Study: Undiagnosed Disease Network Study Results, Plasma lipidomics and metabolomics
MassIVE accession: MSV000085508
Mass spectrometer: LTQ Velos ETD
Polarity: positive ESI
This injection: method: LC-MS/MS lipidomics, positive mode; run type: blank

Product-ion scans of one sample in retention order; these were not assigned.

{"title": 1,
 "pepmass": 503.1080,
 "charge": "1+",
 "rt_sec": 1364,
 "peakList": {"147.066": 25, "149.045": 100, "221.085": 24, "281.052": 85, "299.063": 71, "326.967": 25, "341.019": 20, "344.977": 40, "359.030": 15, "415.038": 48}}

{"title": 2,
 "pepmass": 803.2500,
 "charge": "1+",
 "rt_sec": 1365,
 "peakList": {"401.078": 100, "413.294": 42, "430.267": 56, "461.057": 57, "547.294": 36, "715.028": 97, "716.202": 69, "741.855": 29, "742.795": 50, "789.959": 36}}

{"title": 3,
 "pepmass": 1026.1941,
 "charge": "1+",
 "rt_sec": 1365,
 "peakList": {"906.235": 18, "992.975": 8, "994.249": 100, "1010.269": 24}}

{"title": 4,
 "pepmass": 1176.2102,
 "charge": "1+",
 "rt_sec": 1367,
 "peakList": {"966.240": 13, "1039.205": 12, "1040.173": 48, "1054.275": 16, "1070.539": 6, "1128.317": 63, "1141.698": 25, "1142.399": 100, "1144.271": 14, "1160.293": 16}}

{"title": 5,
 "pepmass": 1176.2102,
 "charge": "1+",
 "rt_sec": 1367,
 "peakList": {"951.162": 9, "965.050": 13, "1039.123": 53, "1053.268": 15, "1069.067": 9, "1127.131": 50, "1141.134": 100, "1143.216": 12, "1159.239": 11}}

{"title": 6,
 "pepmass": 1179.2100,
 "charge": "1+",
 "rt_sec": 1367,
 "peakList": {"953.317": 5, "954.191": 7, "968.351": 8, "1041.397": 9, "1042.285": 35, "1056.393": 17, "1130.220": 46, "1144.251": 100, "1145.759": 11, "1162.331": 6}}

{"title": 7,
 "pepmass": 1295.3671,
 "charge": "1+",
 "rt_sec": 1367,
 "peakList": {"341.093": 15, "355.070": 44, "429.178": 41, "430.183": 21, "431.239": 16, "503.216": 20, "504.359": 15, "1259.602": 21, "1260.781": 57, "1261.421": 100}}

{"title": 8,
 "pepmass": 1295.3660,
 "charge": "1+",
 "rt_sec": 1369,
 "peakList": {"281.188": 10, "341.050": 8, "355.235": 22, "356.053": 22, "429.209": 16, "430.241": 14, "503.035": 14, "504.163": 17, "1259.067": 13, "1260.380": 100}}

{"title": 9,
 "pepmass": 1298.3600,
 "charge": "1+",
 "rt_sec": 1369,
 "peakList": {"281.207": 9, "355.150": 16, "357.147": 11, "429.170": 27, "430.125": 15, "431.037": 17, "505.220": 16, "1261.241": 9, "1262.606": 76, "1263.390": 100}}

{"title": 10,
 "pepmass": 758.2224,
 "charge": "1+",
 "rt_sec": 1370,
 "peakList": {"149.045": 62, "221.085": 52, "225.044": 31, "281.052": 100, "299.062": 81, "341.019": 65, "355.071": 50, "359.029": 63, "415.038": 60, "429.089": 18}}

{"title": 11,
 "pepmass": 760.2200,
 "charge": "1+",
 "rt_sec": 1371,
 "peakList": {"149.045": 89, "221.085": 50, "225.044": 41, "281.052": 100, "283.049": 49, "299.062": 85, "301.059": 44, "341.019": 64, "359.030": 51, "417.036": 51}}

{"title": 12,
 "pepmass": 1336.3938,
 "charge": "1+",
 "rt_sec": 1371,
 "peakList": {"761.106": 17, "1160.192": 32, "1173.777": 21, "1212.846": 35, "1235.537": 20, "1247.686": 78, "1248.451": 100, "1274.359": 17, "1294.215": 31, "1301.083": 19}}

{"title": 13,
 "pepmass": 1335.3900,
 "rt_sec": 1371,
 "peakList": {"858.306": 2, "1099.303": 2, "1159.222": 2, "1173.358": 6, "1196.323": 3, "1227.964": 2, "1245.320": 3, "1247.285": 15, "1284.393": 4, "1335.384": 100}}

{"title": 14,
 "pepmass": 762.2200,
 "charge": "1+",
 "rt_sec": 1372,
 "peakList": {"149.045": 100, "221.086": 46, "281.052": 57, "283.049": 87, "299.062": 62, "301.060": 63, "343.016": 56, "357.069": 45, "361.027": 57, "417.036": 56}}

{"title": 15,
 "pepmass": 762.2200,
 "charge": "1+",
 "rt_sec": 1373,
 "peakList": {"281.095": 47, "282.068": 33, "283.036": 69, "284.081": 23, "431.139": 52, "432.176": 20, "433.159": 32, "505.150": 81, "506.171": 49, "507.142": 100}}

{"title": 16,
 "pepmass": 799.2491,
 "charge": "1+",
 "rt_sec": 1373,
 "peakList": {"580.612": 27, "703.466": 31, "739.601": 63, "741.198": 59, "744.839": 33, "780.992": 84, "781.845": 100, "782.725": 67, "783.842": 44, "784.995": 75}}

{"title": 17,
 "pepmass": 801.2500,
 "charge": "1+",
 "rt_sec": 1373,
 "peakList": {"437.347": 37, "545.551": 37, "559.408": 45, "629.585": 37, "700.997": 49, "740.986": 100, "765.574": 39, "782.744": 60, "783.779": 48, "786.761": 50}}

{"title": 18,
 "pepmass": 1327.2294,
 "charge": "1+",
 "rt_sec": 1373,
 "peakList": {"1101.161": 31, "1115.066": 34, "1189.180": 75, "1203.243": 35, "1205.283": 27, "1220.786": 39, "1221.406": 42, "1277.106": 100, "1292.659": 26, "1293.351": 33}}

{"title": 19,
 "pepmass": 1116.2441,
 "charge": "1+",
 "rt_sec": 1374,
 "peakList": {"906.257": 14, "980.245": 17, "993.376": 19, "994.274": 89, "1010.086": 100, "1068.177": 36, "1082.348": 22, "1084.318": 11, "1099.289": 8, "1100.279": 26}}

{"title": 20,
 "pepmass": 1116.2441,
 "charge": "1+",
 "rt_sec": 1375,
 "peakList": {"891.156": 4, "905.069": 15, "979.142": 17, "991.928": 4, "993.154": 100, "1009.145": 75, "1067.133": 36, "1081.300": 13, "1083.225": 11, "1099.089": 30}}

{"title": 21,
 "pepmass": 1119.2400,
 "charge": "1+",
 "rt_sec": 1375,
 "peakList": {"908.258": 21, "982.224": 20, "995.583": 34, "996.297": 100, "1011.711": 54, "1012.370": 75, "1070.393": 45, "1084.268": 24, "1086.342": 27, "1102.323": 48}}

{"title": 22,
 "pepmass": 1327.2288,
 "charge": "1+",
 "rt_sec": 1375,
 "peakList": {"1100.065": 40, "1114.241": 15, "1187.588": 20, "1188.278": 64, "1202.283": 34, "1203.852": 13, "1220.290": 27, "1275.316": 14, "1276.198": 100, "1292.211": 46}}

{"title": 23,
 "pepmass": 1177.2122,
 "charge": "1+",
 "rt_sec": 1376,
 "peakList": {"905.341": 5, "1041.285": 19, "1055.391": 6, "1071.336": 21, "1129.126": 46, "1141.630": 5, "1143.365": 36, "1145.082": 14, "1161.216": 100, "1162.065": 5}}

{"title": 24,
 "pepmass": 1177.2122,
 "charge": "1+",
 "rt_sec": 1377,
 "peakList": {"980.174": 8, "1039.275": 21, "1040.291": 32, "1054.186": 35, "1070.143": 29, "1128.180": 84, "1142.251": 71, "1144.285": 23, "1159.238": 24, "1160.394": 100}}

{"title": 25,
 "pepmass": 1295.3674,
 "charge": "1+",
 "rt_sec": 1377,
 "peakList": {"343.060": 13, "355.184": 25, "356.041": 16, "430.214": 20, "447.255": 12, "1104.007": 12, "1188.104": 30, "1260.607": 16, "1261.781": 100, "1262.472": 47}}

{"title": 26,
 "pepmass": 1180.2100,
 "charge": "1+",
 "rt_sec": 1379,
 "peakList": {"881.960": 13, "1057.319": 12, "1071.956": 14, "1073.449": 24, "1129.401": 11, "1131.186": 34, "1145.033": 20, "1147.171": 30, "1162.136": 13, "1163.300": 100}}

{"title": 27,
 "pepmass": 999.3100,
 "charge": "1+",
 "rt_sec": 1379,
 "peakList": {"355.177": 86, "356.113": 71, "357.076": 80, "371.155": 100, "372.252": 83, "373.172": 68, "430.168": 71, "445.105": 77, "446.175": 93, "447.173": 90}}

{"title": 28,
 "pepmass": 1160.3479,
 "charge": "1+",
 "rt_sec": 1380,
 "peakList": {"266.972": 18, "324.840": 19, "355.084": 74, "429.128": 50, "430.136": 42, "537.247": 16, "577.123": 18, "1111.302": 47, "1112.332": 100, "1126.304": 50}}

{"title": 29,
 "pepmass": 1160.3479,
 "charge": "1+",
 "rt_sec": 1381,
 "peakList": {"341.023": 13, "355.061": 40, "429.084": 61, "503.278": 17, "575.790": 9, "998.105": 12, "1110.373": 15, "1111.415": 100, "1125.435": 23, "1143.168": 17}}

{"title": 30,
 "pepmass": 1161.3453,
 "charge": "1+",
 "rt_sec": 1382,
 "peakList": {"355.181": 40, "357.093": 59, "430.248": 64, "431.208": 28, "432.119": 32, "1097.556": 26, "1112.858": 43, "1113.790": 100, "1114.464": 58, "1128.250": 38}}

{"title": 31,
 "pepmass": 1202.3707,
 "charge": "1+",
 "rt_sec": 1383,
 "peakList": {"819.199": 25, "953.192": 43, "1039.326": 24, "1041.049": 42, "1073.441": 32, "1099.106": 42, "1114.445": 28, "1115.127": 100, "1185.092": 40, "1185.889": 29}}

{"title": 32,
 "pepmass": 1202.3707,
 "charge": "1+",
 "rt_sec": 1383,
 "peakList": {"804.438": 21, "886.669": 23, "888.755": 21, "900.598": 31, "1040.391": 31, "1114.242": 100, "1143.025": 36, "1166.246": 90, "1184.573": 63, "1185.262": 26}}

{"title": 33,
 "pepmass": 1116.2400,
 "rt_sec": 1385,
 "peakList": {"355.145": 9, "905.171": 12, "979.183": 25, "993.203": 21, "1009.240": 12, "1067.213": 58, "1081.257": 100, "1083.276": 18, "1098.655": 10, "1099.302": 25}}

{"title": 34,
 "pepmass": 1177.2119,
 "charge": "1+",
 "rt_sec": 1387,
 "peakList": {"746.275": 38, "981.137": 19, "1055.709": 24, "1069.382": 19, "1071.204": 51, "1089.159": 41, "1132.725": 35, "1143.070": 100, "1144.960": 41, "1161.379": 92}}

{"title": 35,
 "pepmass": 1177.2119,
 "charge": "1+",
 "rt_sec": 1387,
 "peakList": {"447.327": 29, "650.587": 50, "881.306": 30, "1015.324": 58, "1039.219": 50, "1054.334": 53, "1070.578": 80, "1089.390": 100, "1128.625": 31, "1142.465": 43}}

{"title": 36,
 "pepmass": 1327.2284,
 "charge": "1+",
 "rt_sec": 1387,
 "peakList": {"1115.303": 20, "1188.279": 11, "1189.215": 52, "1202.492": 12, "1203.347": 21, "1205.260": 32, "1221.188": 26, "1277.287": 100, "1292.718": 43, "1293.517": 67}}

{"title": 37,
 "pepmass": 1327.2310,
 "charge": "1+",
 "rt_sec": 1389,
 "peakList": {"1099.958": 17, "1114.198": 18, "1187.093": 17, "1188.129": 63, "1204.158": 23, "1220.176": 38, "1275.500": 21, "1276.202": 100, "1291.072": 21, "1292.126": 90}}

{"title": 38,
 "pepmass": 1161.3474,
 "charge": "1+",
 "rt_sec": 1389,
 "peakList": {"266.839": 31, "429.111": 49, "940.177": 37, "1073.163": 34, "1074.104": 96, "1112.053": 41, "1113.247": 100, "1129.022": 29, "1130.351": 50, "1144.963": 49}}

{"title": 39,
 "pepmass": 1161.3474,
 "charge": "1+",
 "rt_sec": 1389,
 "peakList": {"429.949": 40, "504.190": 30, "789.610": 24, "1048.943": 45, "1073.049": 100, "1076.141": 30, "1076.836": 40, "1101.414": 67, "1112.392": 79, "1126.469": 30}}

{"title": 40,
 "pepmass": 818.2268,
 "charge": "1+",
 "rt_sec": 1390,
 "peakList": {"149.045": 29, "221.085": 41, "225.044": 18, "281.052": 41, "285.010": 23, "299.063": 36, "341.019": 25, "355.071": 100, "359.030": 21, "415.038": 23}}

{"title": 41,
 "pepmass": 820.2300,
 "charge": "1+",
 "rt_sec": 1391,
 "peakList": {"149.045": 51, "221.085": 60, "225.044": 24, "281.052": 57, "285.010": 29, "299.063": 45, "341.019": 27, "355.071": 100, "356.072": 52, "357.069": 70}}

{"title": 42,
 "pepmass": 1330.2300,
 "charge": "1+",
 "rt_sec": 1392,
 "peakList": {"1190.534": 14, "1191.318": 39, "1205.038": 12, "1207.375": 15, "1222.953": 23, "1278.060": 16, "1279.275": 100, "1294.711": 15, "1295.484": 51, "1330.219": 32}}

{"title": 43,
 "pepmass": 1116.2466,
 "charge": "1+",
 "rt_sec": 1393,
 "peakList": {"920.224": 16, "980.141": 13, "993.236": 15, "994.225": 60, "1009.539": 31, "1010.261": 100, "1068.227": 32, "1082.315": 53, "1084.167": 14, "1100.221": 32}}

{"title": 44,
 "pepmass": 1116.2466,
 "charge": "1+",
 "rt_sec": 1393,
 "peakList": {"355.111": 7, "905.102": 11, "919.153": 16, "979.192": 12, "993.093": 46, "1009.109": 100, "1067.163": 22, "1081.175": 32, "1083.154": 9, "1099.207": 23}}

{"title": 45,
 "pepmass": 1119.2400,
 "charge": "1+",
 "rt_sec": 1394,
 "peakList": {"908.174": 16, "995.457": 19, "996.285": 51, "1010.586": 16, "1011.725": 56, "1012.354": 100, "1070.246": 32, "1084.440": 46, "1086.216": 16, "1102.217": 36}}

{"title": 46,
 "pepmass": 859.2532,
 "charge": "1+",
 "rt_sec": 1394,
 "peakList": {"425.232": 24, "771.357": 41, "774.173": 20, "781.648": 36, "798.856": 38, "799.726": 100, "801.146": 23, "815.563": 26, "840.817": 55, "841.718": 65}}

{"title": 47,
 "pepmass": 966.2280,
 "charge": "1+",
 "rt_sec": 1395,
 "peakList": {"149.045": 80, "221.085": 70, "225.044": 28, "239.096": 24, "281.052": 21, "400.986": 18, "460.953": 36, "534.972": 50, "594.939": 61, "668.958": 100}}

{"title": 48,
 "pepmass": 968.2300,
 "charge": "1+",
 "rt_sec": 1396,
 "peakList": {"149.045": 100, "221.085": 60, "225.044": 24, "239.096": 24, "536.970": 35, "595.940": 23, "596.937": 43, "668.957": 24, "669.958": 33, "670.956": 87}}

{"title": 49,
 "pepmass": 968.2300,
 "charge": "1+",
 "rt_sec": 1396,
 "peakList": {"847.261": 12, "934.467": 25, "935.331": 100, "950.450": 18, "951.335": 62}}

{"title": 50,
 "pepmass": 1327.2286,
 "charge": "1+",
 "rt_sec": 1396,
 "peakList": {"1102.183": 16, "1116.177": 19, "1190.191": 51, "1203.560": 12, "1204.360": 32, "1206.062": 60, "1222.084": 54, "1278.098": 100, "1293.604": 14, "1294.247": 52}}

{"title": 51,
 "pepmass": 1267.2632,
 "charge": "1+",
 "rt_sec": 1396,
 "peakList": {"1040.410": 28, "1041.337": 30, "1128.669": 31, "1129.439": 57, "1161.318": 26, "1216.417": 25, "1217.437": 100, "1219.442": 15, "1225.044": 14, "1233.403": 45}}

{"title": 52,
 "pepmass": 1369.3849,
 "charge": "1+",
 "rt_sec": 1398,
 "peakList": {"355.175": 38, "356.152": 16, "429.060": 38, "430.179": 18, "431.136": 15, "503.230": 26, "505.239": 13, "1333.613": 39, "1334.892": 100, "1335.579": 82}}

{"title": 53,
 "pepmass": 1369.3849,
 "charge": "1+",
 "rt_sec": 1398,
 "peakList": {"281.070": 19, "341.046": 18, "355.135": 41, "356.221": 18, "429.161": 74, "430.207": 44, "503.155": 25, "1332.871": 19, "1333.918": 100, "1334.588": 92}}

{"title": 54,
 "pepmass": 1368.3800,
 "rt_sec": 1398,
 "peakList": {"281.106": 15, "341.164": 16, "355.119": 87, "429.047": 100, "445.231": 12, "503.027": 62, "1316.859": 15, "1331.708": 22, "1332.712": 83, "1333.424": 91}}

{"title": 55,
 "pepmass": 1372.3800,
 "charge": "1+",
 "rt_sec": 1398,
 "peakList": {"343.086": 14, "355.180": 21, "357.216": 13, "429.137": 33, "430.232": 20, "431.178": 29, "504.226": 21, "505.276": 25, "1336.455": 92, "1337.296": 100}}

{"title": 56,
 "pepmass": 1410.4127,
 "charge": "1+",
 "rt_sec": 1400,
 "peakList": {"449.239": 47, "670.237": 79, "728.262": 29, "958.203": 25, "966.219": 56, "1188.431": 82, "1265.777": 45, "1321.442": 33, "1322.581": 100, "1336.187": 88}}

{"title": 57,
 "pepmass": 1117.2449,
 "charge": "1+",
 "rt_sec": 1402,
 "peakList": {"893.111": 18, "907.232": 23, "980.244": 14, "981.209": 88, "995.326": 29, "1011.306": 25, "1069.270": 100, "1083.469": 23, "1085.199": 39, "1101.106": 19}}

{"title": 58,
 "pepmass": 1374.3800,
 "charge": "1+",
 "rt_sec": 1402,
 "peakList": {"357.199": 68, "1338.667": 100, "1339.333": 66}}

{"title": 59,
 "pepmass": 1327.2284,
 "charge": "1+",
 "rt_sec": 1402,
 "peakList": {"1115.194": 13, "1188.152": 8, "1189.285": 23, "1203.365": 8, "1205.323": 9, "1221.319": 12, "1276.505": 18, "1277.227": 100, "1292.579": 39, "1293.281": 46}}

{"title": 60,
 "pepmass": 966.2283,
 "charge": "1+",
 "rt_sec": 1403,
 "peakList": {"147.066": 19, "149.045": 86, "221.085": 66, "225.044": 25, "239.096": 24, "281.052": 22, "460.953": 32, "534.972": 54, "594.939": 57, "668.958": 100}}

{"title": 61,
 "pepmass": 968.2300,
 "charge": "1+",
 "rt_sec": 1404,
 "peakList": {"147.066": 24, "149.045": 100, "221.085": 61, "225.043": 31, "239.096": 24, "536.970": 35, "596.937": 50, "668.957": 28, "669.957": 29, "670.957": 88}}

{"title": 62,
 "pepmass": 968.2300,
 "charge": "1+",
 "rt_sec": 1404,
 "peakList": {"847.262": 13, "934.112": 7, "935.257": 100, "951.178": 63}}

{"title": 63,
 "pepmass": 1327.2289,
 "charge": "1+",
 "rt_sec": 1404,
 "peakList": {"1114.345": 14, "1188.145": 30, "1202.392": 9, "1204.200": 19, "1219.085": 11, "1220.103": 34, "1275.225": 18, "1276.292": 100, "1291.673": 36, "1292.374": 64}}

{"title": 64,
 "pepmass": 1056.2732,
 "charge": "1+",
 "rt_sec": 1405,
 "peakList": {"341.014": 12, "355.187": 25, "371.170": 15, "429.158": 20, "445.197": 15, "503.206": 9, "845.399": 9, "933.188": 100, "949.152": 78, "1039.412": 11}}

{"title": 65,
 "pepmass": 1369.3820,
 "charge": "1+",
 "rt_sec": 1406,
 "peakList": {"327.042": 13, "355.091": 44, "429.197": 40, "504.179": 17, "505.110": 15, "817.246": 15, "1334.122": 92, "1335.185": 100, "1335.834": 17, "1352.348": 12}}

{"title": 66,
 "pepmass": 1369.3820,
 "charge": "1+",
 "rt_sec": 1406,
 "peakList": {"341.206": 8, "355.175": 39, "356.091": 14, "371.148": 7, "429.159": 29, "504.136": 17, "1270.615": 7, "1325.495": 10, "1332.864": 12, "1334.296": 100}}

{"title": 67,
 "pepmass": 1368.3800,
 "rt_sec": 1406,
 "peakList": {"355.258": 67, "429.155": 69, "445.283": 59, "503.229": 57, "1189.941": 13, "1280.194": 31, "1324.615": 20, "1332.228": 62, "1333.440": 100, "1351.425": 25}}

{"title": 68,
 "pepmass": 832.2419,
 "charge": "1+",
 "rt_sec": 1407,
 "peakList": {"149.045": 30, "221.085": 40, "225.044": 18, "281.052": 38, "285.010": 21, "299.063": 31, "341.019": 20, "355.071": 100, "359.030": 18, "415.038": 21}}

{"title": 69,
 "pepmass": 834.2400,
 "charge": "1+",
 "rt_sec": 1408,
 "peakList": {"149.045": 51, "221.085": 60, "225.044": 25, "281.052": 48, "285.010": 25, "299.063": 42, "341.019": 23, "355.071": 100, "356.072": 51, "357.069": 65}}

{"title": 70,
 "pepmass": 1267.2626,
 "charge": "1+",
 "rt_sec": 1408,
 "peakList": {"1041.138": 13, "1129.337": 26, "1143.390": 18, "1145.249": 9, "1161.588": 9, "1215.990": 12, "1216.780": 10, "1217.446": 85, "1231.910": 13, "1233.172": 100}}

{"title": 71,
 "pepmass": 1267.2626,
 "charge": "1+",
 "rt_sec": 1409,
 "peakList": {"1054.362": 13, "1128.178": 20, "1142.300": 23, "1160.368": 9, "1215.597": 11, "1216.271": 100, "1230.942": 8, "1231.742": 18, "1232.343": 78, "1250.172": 9}}

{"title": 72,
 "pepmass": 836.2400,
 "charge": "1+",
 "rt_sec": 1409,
 "peakList": {"149.045": 50, "221.085": 50, "223.081": 28, "281.052": 36, "283.049": 34, "301.060": 29, "355.071": 56, "356.071": 52, "357.069": 100, "358.069": 33}}

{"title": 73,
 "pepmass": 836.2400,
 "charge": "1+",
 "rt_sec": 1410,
 "peakList": {"281.055": 14, "283.066": 18, "355.066": 56, "356.107": 53, "357.089": 100, "358.074": 35, "359.077": 28, "431.099": 13, "505.157": 18, "507.125": 13}}

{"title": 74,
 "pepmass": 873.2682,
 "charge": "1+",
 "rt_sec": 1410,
 "peakList": {"247.279": 65, "623.748": 45, "783.391": 74, "813.702": 48, "830.685": 100, "836.670": 95, "843.833": 44, "855.732": 60, "856.870": 88, "858.851": 100}}

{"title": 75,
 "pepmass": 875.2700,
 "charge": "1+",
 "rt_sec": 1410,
 "peakList": {"184.121": 45, "297.153": 47, "363.425": 72, "435.356": 55, "487.374": 53, "527.351": 59, "596.527": 97, "638.783": 40, "753.284": 100, "817.657": 38}}

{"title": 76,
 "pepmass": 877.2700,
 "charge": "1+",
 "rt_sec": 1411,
 "peakList": {"541.264": 34, "603.621": 38, "788.990": 100, "790.135": 31, "791.852": 57, "819.632": 37, "831.453": 25, "841.533": 28, "849.854": 41, "850.980": 29}}

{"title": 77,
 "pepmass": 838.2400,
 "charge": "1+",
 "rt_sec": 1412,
 "peakList": {"283.081": 24, "355.097": 27, "356.147": 36, "357.107": 100, "358.101": 67, "359.091": 72, "360.083": 23, "361.137": 12, "507.121": 21, "821.269": 12}}

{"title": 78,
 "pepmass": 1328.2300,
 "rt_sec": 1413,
 "peakList": {"1101.327": 14, "1188.163": 19, "1189.303": 55, "1203.266": 30, "1205.120": 35, "1221.293": 48, "1243.583": 38, "1277.268": 100, "1292.897": 70, "1293.600": 18}}

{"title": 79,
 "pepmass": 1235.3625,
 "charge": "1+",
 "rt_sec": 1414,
 "peakList": {"355.116": 22, "429.007": 25, "430.071": 22, "431.174": 41, "996.080": 10, "1184.532": 12, "1185.826": 27, "1186.670": 25, "1187.362": 100, "1201.429": 29}}

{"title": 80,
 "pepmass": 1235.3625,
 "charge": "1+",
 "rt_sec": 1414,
 "peakList": {"280.972": 12, "341.119": 19, "355.021": 20, "429.110": 54, "430.245": 38, "503.088": 24, "1184.585": 19, "1186.004": 100, "1186.621": 12, "1200.521": 36}}

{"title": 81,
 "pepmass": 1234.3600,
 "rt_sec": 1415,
 "peakList": {"281.040": 8, "355.185": 22, "371.255": 10, "429.210": 61, "503.256": 28, "577.154": 8, "1184.041": 24, "1185.261": 100, "1198.838": 16, "1199.487": 20}}

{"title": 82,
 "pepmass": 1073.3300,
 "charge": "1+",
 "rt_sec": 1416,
 "peakList": {"355.085": 100, "356.076": 78, "357.047": 62, "371.043": 84, "372.094": 99, "373.046": 67, "431.108": 58, "445.078": 99, "446.136": 87, "447.119": 95}}

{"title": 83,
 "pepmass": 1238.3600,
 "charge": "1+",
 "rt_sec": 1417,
 "peakList": {"281.080": 21, "355.101": 26, "357.124": 20, "431.236": 37, "505.326": 29, "506.191": 19, "1188.546": 72, "1189.480": 100, "1203.372": 64, "1220.326": 24}}

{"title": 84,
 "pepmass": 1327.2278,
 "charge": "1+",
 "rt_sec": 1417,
 "peakList": {"846.941": 34, "950.456": 19, "1204.145": 31, "1205.367": 22, "1242.449": 38, "1276.012": 100, "1278.081": 50, "1292.935": 23, "1294.209": 20, "1307.371": 21}}

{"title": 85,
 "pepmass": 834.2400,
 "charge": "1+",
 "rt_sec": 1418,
 "peakList": {"149.045": 59, "221.085": 66, "225.044": 23, "281.052": 56, "285.010": 26, "299.063": 51, "341.017": 23, "355.071": 100, "356.071": 48, "357.069": 68}}

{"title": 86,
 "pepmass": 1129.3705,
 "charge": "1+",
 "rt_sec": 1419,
 "peakList": {"355.035": 100, "356.162": 26, "371.100": 26, "429.157": 40, "445.182": 27, "503.186": 25, "505.129": 25, "1038.143": 25, "1039.261": 71, "1042.210": 36}}

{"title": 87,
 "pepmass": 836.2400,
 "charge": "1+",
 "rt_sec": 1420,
 "peakList": {"149.045": 48, "221.085": 53, "281.052": 40, "283.048": 32, "299.062": 35, "301.060": 32, "355.071": 51, "356.071": 52, "357.069": 100, "358.070": 37}}

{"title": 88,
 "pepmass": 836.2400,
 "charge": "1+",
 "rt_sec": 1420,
 "peakList": {"281.093": 13, "283.110": 20, "355.109": 47, "356.162": 48, "357.106": 100, "358.113": 35, "359.040": 27, "505.243": 18, "506.219": 12, "819.177": 14}}

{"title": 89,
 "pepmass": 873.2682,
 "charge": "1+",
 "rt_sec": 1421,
 "peakList": {"513.430": 18, "673.535": 16, "743.618": 21, "799.632": 25, "813.788": 38, "837.513": 28, "838.403": 18, "854.589": 27, "855.681": 100, "856.691": 21}}

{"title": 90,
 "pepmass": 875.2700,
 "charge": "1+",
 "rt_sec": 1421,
 "peakList": {"405.319": 27, "421.161": 31, "601.607": 55, "633.567": 28, "644.122": 29, "665.524": 32, "705.809": 27, "857.894": 100, "859.052": 30, "861.139": 48}}

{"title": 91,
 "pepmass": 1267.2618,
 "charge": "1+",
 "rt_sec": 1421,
 "peakList": {"1055.336": 8, "1128.802": 6, "1129.475": 18, "1160.571": 8, "1161.302": 13, "1179.901": 12, "1216.096": 11, "1217.251": 100, "1232.683": 17, "1233.323": 60}}

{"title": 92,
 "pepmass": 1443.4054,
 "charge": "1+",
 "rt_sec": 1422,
 "peakList": {"340.985": 10, "355.128": 36, "356.063": 16, "429.215": 32, "430.127": 23, "503.276": 19, "504.165": 10, "1407.439": 27, "1408.469": 46, "1409.291": 100}}

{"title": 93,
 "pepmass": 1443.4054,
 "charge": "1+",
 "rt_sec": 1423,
 "peakList": {"341.088": 17, "355.010": 40, "356.102": 16, "429.063": 60, "430.159": 33, "503.128": 30, "504.203": 21, "1406.466": 19, "1407.306": 40, "1408.293": 100}}

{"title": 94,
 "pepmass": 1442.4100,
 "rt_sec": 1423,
 "peakList": {"341.047": 17, "355.058": 62, "371.175": 10, "429.085": 81, "445.133": 17, "503.073": 51, "577.225": 11, "1405.781": 20, "1406.676": 60, "1407.404": 100}}

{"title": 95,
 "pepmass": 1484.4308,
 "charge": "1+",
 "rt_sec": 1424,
 "peakList": {"590.434": 82, "1040.346": 18, "1041.401": 24, "1395.283": 100, "1414.787": 54, "1470.535": 56}}

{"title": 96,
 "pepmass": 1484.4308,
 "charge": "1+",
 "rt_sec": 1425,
 "peakList": {"579.265": 100, "1039.394": 61, "1114.404": 50, "1394.336": 36, "1424.402": 49}}

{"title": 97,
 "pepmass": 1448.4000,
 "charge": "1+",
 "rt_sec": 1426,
 "peakList": {"99.098": 86, "376.407": 92, "381.926": 85, "465.519": 84, "489.217": 84, "597.038": 81, "720.604": 100, "895.822": 93, "1045.953": 88, "1060.438": 91}}

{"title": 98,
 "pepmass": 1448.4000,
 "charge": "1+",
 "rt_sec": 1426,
 "peakList": {"356.214": 30, "430.367": 52, "431.144": 33, "1397.335": 34, "1411.338": 37, "1412.325": 61, "1413.307": 100}}

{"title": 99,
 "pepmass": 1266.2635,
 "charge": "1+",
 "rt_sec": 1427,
 "peakList": {"966.261": 12, "1054.259": 21, "1128.330": 28, "1159.983": 22, "1180.296": 10, "1215.392": 16, "1216.451": 100, "1231.260": 15, "1232.289": 54, "1250.270": 23}}

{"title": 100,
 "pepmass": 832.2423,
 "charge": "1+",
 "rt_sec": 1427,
 "peakList": {"149.045": 31, "221.085": 44, "225.044": 16, "281.052": 43, "285.010": 21, "299.062": 32, "341.019": 21, "355.071": 100, "359.029": 20, "415.038": 22}}

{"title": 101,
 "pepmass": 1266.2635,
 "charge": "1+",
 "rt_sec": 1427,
 "peakList": {"1039.094": 34, "1053.012": 20, "1141.115": 22, "1143.119": 16, "1159.245": 16, "1177.197": 16, "1178.039": 59, "1178.966": 22, "1215.182": 100, "1231.057": 41}}

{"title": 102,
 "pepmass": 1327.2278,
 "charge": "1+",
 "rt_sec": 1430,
 "peakList": {"1191.496": 50, "1205.266": 55, "1220.642": 94, "1240.041": 63, "1265.627": 47, "1268.118": 51, "1277.074": 100, "1293.471": 54, "1295.313": 55, "1310.448": 57}}

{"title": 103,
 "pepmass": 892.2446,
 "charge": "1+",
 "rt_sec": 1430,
 "peakList": {"149.045": 44, "221.085": 61, "225.044": 39, "281.052": 48, "285.010": 28, "299.063": 38, "341.019": 77, "355.071": 100, "359.029": 68, "429.090": 32}}

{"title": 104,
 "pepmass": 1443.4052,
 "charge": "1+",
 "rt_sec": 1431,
 "peakList": {"341.009": 24, "355.976": 22, "429.127": 39, "430.172": 22, "503.173": 37, "504.229": 22, "505.195": 29, "1356.229": 37, "1408.512": 100, "1409.533": 100}}

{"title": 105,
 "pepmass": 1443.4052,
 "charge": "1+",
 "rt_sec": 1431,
 "peakList": {"341.164": 22, "355.122": 60, "356.197": 33, "429.057": 61, "430.160": 21, "504.115": 20, "1355.037": 83, "1406.816": 31, "1407.838": 93, "1408.467": 100}}

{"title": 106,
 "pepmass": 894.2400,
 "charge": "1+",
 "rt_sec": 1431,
 "peakList": {"149.045": 72, "221.085": 86, "225.044": 49, "281.052": 51, "299.063": 49, "341.019": 77, "355.071": 100, "356.072": 45, "357.069": 49, "359.030": 75}}

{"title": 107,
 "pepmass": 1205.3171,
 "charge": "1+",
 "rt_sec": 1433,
 "peakList": {"341.097": 40, "355.137": 84, "356.143": 42, "371.182": 63, "372.238": 50, "429.123": 50, "430.184": 37, "445.187": 57, "447.238": 47, "1117.899": 100}}

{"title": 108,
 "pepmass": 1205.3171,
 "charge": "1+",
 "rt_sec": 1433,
 "peakList": {"340.984": 63, "355.007": 100, "356.135": 58, "371.107": 80, "372.038": 45, "429.238": 92, "430.145": 67, "445.145": 80, "446.185": 44, "1117.090": 87}}

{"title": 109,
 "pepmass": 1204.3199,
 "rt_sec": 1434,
 "peakList": {"341.001": 27, "355.057": 100, "371.161": 87, "429.053": 75, "445.130": 76, "503.045": 22, "519.215": 18, "1116.252": 43, "1117.012": 19, "1186.392": 19}}

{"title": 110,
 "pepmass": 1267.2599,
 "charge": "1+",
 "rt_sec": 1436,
 "peakList": {"1161.381": 30, "1179.073": 33, "1180.008": 93, "1181.000": 54, "1210.501": 31, "1217.421": 100, "1233.414": 46, "1249.831": 43, "1251.164": 32, "1267.265": 47}}

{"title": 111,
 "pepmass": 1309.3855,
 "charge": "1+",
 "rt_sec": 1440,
 "peakList": {"355.184": 17, "356.102": 14, "429.130": 34, "430.155": 13, "430.946": 11, "503.420": 16, "505.137": 11, "1221.910": 19, "1259.792": 19, "1261.087": 100}}

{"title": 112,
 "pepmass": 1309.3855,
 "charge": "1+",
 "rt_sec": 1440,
 "peakList": {"355.148": 82, "429.114": 90, "430.051": 31, "503.197": 36, "504.179": 23, "1221.182": 51, "1258.613": 41, "1259.840": 99, "1260.595": 100, "1274.487": 57}}

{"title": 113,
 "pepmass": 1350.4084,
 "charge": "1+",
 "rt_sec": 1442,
 "peakList": {"673.122": 23, "1140.289": 28, "1175.316": 33, "1201.147": 20, "1204.034": 38, "1247.295": 22, "1263.120": 100, "1269.726": 23, "1291.362": 26, "1333.475": 26}}

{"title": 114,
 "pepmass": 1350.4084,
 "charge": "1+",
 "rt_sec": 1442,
 "peakList": {"326.093": 19, "779.655": 21, "1154.944": 32, "1173.761": 20, "1174.431": 22, "1188.471": 25, "1262.330": 100, "1291.087": 18, "1332.154": 49, "1333.207": 19}}

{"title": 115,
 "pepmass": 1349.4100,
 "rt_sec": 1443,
 "peakList": {"1063.775": 19, "1099.343": 25, "1173.220": 100, "1187.292": 32, "1261.172": 87, "1274.025": 17, "1295.433": 18, "1313.360": 24, "1331.127": 18, "1331.877": 34}}

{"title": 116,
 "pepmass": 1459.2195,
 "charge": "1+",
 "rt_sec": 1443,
 "peakList": {"1234.505": 26, "1235.247": 50, "1248.953": 53, "1323.200": 74, "1337.372": 75, "1372.119": 56, "1411.220": 74, "1425.097": 100, "1426.905": 27, "1443.139": 23}}

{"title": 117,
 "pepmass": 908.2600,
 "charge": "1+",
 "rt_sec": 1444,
 "peakList": {"149.045": 73, "221.085": 95, "225.044": 55, "281.052": 59, "299.063": 47, "341.019": 77, "355.071": 100, "356.072": 48, "357.069": 55, "359.029": 70}}

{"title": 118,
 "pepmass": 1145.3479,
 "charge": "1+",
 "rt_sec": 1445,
 "peakList": {"267.067": 31, "341.094": 40, "355.124": 100, "356.281": 34, "356.988": 24, "371.075": 59, "429.213": 64, "431.129": 31, "445.237": 51, "1058.017": 62}}
